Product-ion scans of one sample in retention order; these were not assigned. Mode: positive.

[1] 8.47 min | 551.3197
strong (>30%): 551.322
medium (5-30%): 449.256 477.244 451.268
weak (<5%): 450.260 549.311 495.259

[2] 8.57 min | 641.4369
strong (>30%): 641.434
medium (5-30%): 283.259 639.427
weak (<5%): 311.295 638.619

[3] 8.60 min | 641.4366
strong (>30%): 641.436
weak (<5%): 283.267 639.895 639.425

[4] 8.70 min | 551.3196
strong (>30%): 551.322
medium (5-30%): 495.257

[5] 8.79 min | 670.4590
strong (>30%): 670.455 670.958
weak (<5%): 670.597 670.359 670.817

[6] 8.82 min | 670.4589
strong (>30%): 670.457
weak (<5%): 138.055

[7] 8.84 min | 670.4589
strong (>30%): 670.459
weak (<5%): 407.205 667.417

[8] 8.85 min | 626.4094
strong (>30%): 623.034
medium (5-30%): 624.034 626.410 541.010
weak (<5%): 559.022

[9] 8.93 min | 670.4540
strong (>30%): 670.456
medium (5-30%): 667.427 264.269 312.295

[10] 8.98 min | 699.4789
strong (>30%): 699.477
medium (5-30%): 184.072 563.535 339.295
weak (<5%): 364.260

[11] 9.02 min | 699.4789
strong (>30%): 699.478
medium (5-30%): 184.070
weak (<5%): 563.552 339.292

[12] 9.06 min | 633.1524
strong (>30%): 633.152
weak (<5%): 357.069 223.063 358.066 356.069 355.066 287.010 281.052 224.061 268.995

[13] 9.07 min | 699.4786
strong (>30%): 699.478
medium (5-30%): 184.071
weak (<5%): 339.292 563.544 124.998 633.150 634.151

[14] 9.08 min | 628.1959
strong (>30%): 355.069 223.063 281.051 266.999 285.008 356.075 299.059
medium (5-30%): 357.071 207.029 359.028 225.043 371.101 73.045 149.044 224.064 341.019 267.996 283.050

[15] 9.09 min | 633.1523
strong (>30%): 633.150
weak (<5%): 264.267 358.065 356.072 355.069

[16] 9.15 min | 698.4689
strong (>30%): 698.468
medium (5-30%): 184.076

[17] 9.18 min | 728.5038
strong (>30%): 728.498 184.073
medium (5-30%): 589.564 725.481 590.565 724.969
weak (<5%): 71.084 726.538 726.491

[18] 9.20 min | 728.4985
strong (>30%): 728.500
medium (5-30%): 184.072 589.555
weak (<5%): 724.961 725.490 726.168 725.835 726.546 85.101

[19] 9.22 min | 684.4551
strong (>30%): 684.457
medium (5-30%): 681.444 680.938 661.457 661.952
weak (<5%): 662.455

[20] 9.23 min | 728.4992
strong (>30%): 728.500
medium (5-30%): 184.072
weak (<5%): 589.554 185.076 725.495 726.166 726.541 337.270 85.102 590.567 683.504 337.109

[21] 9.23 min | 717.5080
strong (>30%): 184.073
medium (5-30%): 389.250 117.090 505.335 447.297 621.415 563.375 175.133 679.462 313.197 185.075 331.210 448.296 81.029
weak (<5%): 339.289 99.081 284.817 390.255

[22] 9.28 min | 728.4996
strong (>30%): 728.500
medium (5-30%): 184.073
weak (<5%): 337.100 589.555 725.828 590.573 111.117 725.512 726.176 337.270 542.486 726.595

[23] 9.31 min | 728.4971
strong (>30%): 728.497
medium (5-30%): 184.072 589.557
weak (<5%): 725.829 726.172 725.497 337.106 726.505 338.274

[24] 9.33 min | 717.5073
strong (>30%): 184.073
medium (5-30%): 713.983 714.478 115.073 117.092 389.250 447.292 185.076 284.813 715.490 563.358 445.286
weak (<5%): 619.398 577.551 313.200 503.315

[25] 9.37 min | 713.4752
strong (>30%): 713.477
medium (5-30%): 184.073 690.982 445.271
weak (<5%): 438.286

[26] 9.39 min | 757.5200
strong (>30%): 184.072
medium (5-30%): 757.522
weak (<5%): 185.076

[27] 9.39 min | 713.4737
strong (>30%): 713.476
medium (5-30%): 184.073
weak (<5%): 690.466 365.134 690.956

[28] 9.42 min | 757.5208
strong (>30%): 184.073 757.521

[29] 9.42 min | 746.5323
strong (>30%): 184.073 605.551
medium (5-30%): 606.553 744.593 117.090 157.103 447.293 607.560 621.421 505.331 185.075 563.377
weak (<5%): 313.199 233.173 389.249 175.130

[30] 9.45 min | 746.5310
strong (>30%): 184.073 605.552 606.554
medium (5-30%): 117.090 563.374 505.337 744.596 447.292 389.246 679.461 157.103 175.132 621.420 448.297
weak (<5%): 313.198 737.509 331.210 607.560

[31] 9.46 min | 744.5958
strong (>30%): 184.072 605.552
medium (5-30%): 606.553 447.295 621.418 389.253 175.132 117.090 505.333 157.104 563.376 185.076 233.174
weak (<5%): 331.207 619.411 744.602 737.508 679.456

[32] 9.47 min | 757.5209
strong (>30%): 184.072 757.519
weak (<5%): 185.076

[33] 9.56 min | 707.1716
strong (>30%): 707.170
weak (<5%): 357.069 184.074 223.062 356.074 563.544 564.547 355.067 281.052 431.086 373.102 299.061 358.064 301.060 343.020 287.008 429.085 361.023

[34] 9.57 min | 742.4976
strong (>30%): 184.072 742.497 605.547
medium (5-30%): 606.555
weak (<5%): 80.948 719.498 308.298

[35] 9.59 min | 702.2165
strong (>30%): 355.071 223.063 563.536 281.050 356.069 299.061
medium (5-30%): 184.072 341.017 359.031 267.001 429.088 357.064 297.086 339.292 225.039 342.022 207.034 371.103

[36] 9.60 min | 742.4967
strong (>30%): 184.073 742.498 605.552
medium (5-30%): 606.558 185.077

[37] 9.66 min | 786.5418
strong (>30%): 786.541 184.073
weak (<5%): 185.076

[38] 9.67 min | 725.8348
strong (>30%): 725.827
medium (5-30%): 337.280 71.084

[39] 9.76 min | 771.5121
strong (>30%): 771.520 184.072
medium (5-30%): 175.133 505.347
weak (<5%): 605.546 563.376 190.901 115.078 749.527

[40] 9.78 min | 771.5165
strong (>30%): 771.520 184.073
medium (5-30%): 631.572 175.132 337.103 164.006
weak (<5%): 748.526 190.901 627.549 603.407 503.325

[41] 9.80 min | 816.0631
strong (>30%): 816.065
medium (5-30%): 184.073 814.549
weak (<5%): 284.815 185.080

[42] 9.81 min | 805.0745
strong (>30%): 803.222 803.557 802.891
medium (5-30%): 505.336 146.981 389.250 447.298 186.122 563.374 737.501 233.175 184.076 679.458 503.330 175.131 117.089 99.079 625.518

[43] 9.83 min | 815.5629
strong (>30%): 815.562
medium (5-30%): 184.073
weak (<5%): 807.655 447.295 115.073 563.389

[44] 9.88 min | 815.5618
strong (>30%): 815.561
weak (<5%): 184.072

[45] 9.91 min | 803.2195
strong (>30%): 800.539 803.219 801.039 447.291 505.336 801.540 175.132 389.252
medium (5-30%): 795.545 157.104 117.090 563.373 621.417 737.506 679.462 371.237 99.079 680.471

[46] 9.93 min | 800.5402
strong (>30%): 800.542
medium (5-30%): 115.073 447.291 621.424 175.131 505.334 157.121 679.472 795.552 117.089 563.373 186.123
weak (<5%): 313.203 622.435 331.207 737.505 445.279 793.531

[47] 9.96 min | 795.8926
strong (>30%): 409.268 184.071 554.376 351.224 525.348 117.091 175.135 496.333 467.808 438.295 467.310 525.853 108.084 313.201 611.406 495.324 583.391 190.897

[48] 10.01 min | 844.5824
strong (>30%): 844.584
weak (<5%): 841.578 842.580 841.920 187.065 842.260

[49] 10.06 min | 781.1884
strong (>30%): 781.189
medium (5-30%): 184.072
weak (<5%): 355.071 357.068 356.069 146.982 223.064 281.049 359.028 371.100 373.102 599.503 723.503 431.088 301.057 372.097 299.060 361.030

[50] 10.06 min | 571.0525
strong (>30%): 570.719 571.053 571.387
medium (5-30%): 570.048 570.382

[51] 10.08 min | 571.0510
strong (>30%): 571.051
weak (<5%): 569.318

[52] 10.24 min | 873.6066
strong (>30%): 873.607
medium (5-30%): 873.097 872.597
weak (<5%): 873.512

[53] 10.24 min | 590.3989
strong (>30%): 590.400
medium (5-30%): 587.419

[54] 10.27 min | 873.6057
strong (>30%): 873.603
weak (<5%): 871.194

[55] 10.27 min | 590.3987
strong (>30%): 590.401
weak (<5%): 587.511

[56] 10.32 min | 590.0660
strong (>30%): 590.067
weak (<5%): 249.059 99.080 115.963 505.332 371.230

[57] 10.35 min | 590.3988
strong (>30%): 590.399
weak (<5%): 447.282

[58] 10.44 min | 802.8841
strong (>30%): 802.887
medium (5-30%): 190.899 745.184

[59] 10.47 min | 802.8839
strong (>30%): 802.888
medium (5-30%): 190.899
weak (<5%): 745.840 745.501

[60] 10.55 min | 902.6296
strong (>30%): 902.625
weak (<5%): 186.122 190.901 447.291

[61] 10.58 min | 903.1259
strong (>30%): 903.128
weak (<5%): 901.619 190.904 337.106

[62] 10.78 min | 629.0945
strong (>30%): 629.095
weak (<5%): 355.068 447.292 249.057 626.042 356.067 117.956 223.067 203.089 174.070 117.089

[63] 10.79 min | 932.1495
strong (>30%): 932.147
medium (5-30%): 930.638

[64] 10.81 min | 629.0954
strong (>30%): 629.094
weak (<5%): 355.070 447.294 389.251 225.038 281.051 191.018 563.381 621.424 266.997

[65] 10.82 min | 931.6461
strong (>30%): 931.646
weak (<5%): 931.140

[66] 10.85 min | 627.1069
strong (>30%): 624.035
medium (5-30%): 542.007 625.039 623.033 477.996
weak (<5%): 479.994 232.110

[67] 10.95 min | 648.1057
strong (>30%): 648.107
medium (5-30%): 337.100 117.958 115.963
weak (<5%): 161.080

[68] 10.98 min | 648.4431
strong (>30%): 648.439
medium (5-30%): 337.105
weak (<5%): 505.330 447.287

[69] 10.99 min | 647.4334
strong (>30%): 647.435
medium (5-30%): 337.105 115.963 117.959 338.108 644.617 505.335

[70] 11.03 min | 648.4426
strong (>30%): 648.441
weak (<5%): 337.102 563.380 447.302 117.090 117.953 251.062 505.339 622.435

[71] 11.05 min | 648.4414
strong (>30%): 648.441
weak (<5%): 337.105 389.250 117.959 467.806 409.256 505.336 621.421 117.090 496.334 447.289

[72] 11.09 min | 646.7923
strong (>30%): 117.959 621.428 389.252 174.068 337.105

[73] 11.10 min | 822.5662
strong (>30%): 822.567
medium (5-30%): 764.864 764.178 738.942 351.230
weak (<5%): 186.124

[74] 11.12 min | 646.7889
strong (>30%): 505.345 337.100 585.448 313.194

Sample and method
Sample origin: Homo sapiens
Acquired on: maXis
This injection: material: vaginal swab; treatment: before probiotic supplement; clinical group: pregnant; method: C18 RP-UHPLC, positive, Bruker maXis Impact
Project: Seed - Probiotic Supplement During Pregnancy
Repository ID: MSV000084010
